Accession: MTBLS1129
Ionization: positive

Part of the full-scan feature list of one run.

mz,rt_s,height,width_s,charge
660.175,152,2.3e3,2,-
168.565,152,2.6e3,169,-
218.974,153,4.8e3,3,-
274.968,153,3.2e3,3,-
139.018,153,1.0e4,120,-
130.159,153,6.6e3,3,-
365.156,153,5.0e3,2,-
239.966,155,8.0e3,15,-
358.201,155,5.2e3,3,-
126.990,155,5.1e3,57,-
154.005,155,3.8e3,112,-
147.035,155,3.6e3,18,-
472.288,155,3.5e3,3,-
271.920,155,2.3e3,3,-
572.302,156,6.0e3,2,3
139.988,156,5.0e3,14,-
679.351,156,2.9e3,2,-
621.448,156,1.6e4,2,-
621.196,156,1.1e4,3,2
993.698,156,7.5e3,3,-
660.774,156,7.2e3,3,-
770.732,156,5.7e3,2,-
770.564,156,5.2e3,2,3
660.631,156,5.1e3,2,-
661.058,156,4.1e3,3,-
771.069,156,4.0e3,2,-
994.111,156,3.6e3,3,-
670.923,156,3.1e3,3,-
792.079,156,3.0e3,3,3
578.182,156,2.7e3,3,-
661.344,156,2.4e3,3,-
660.489,156,2.4e3,2,-
621.318,156,1.7e4,3,-
709.654,156,1.4e4,2,-
621.573,156,1.3e4,2,-
710.508,156,1.3e4,2,-
827.755,156,9.4e3,2,1
834.414,156,8.5e3,2,-
993.504,156,8.1e3,3,-
993.708,156,7.7e3,3,-
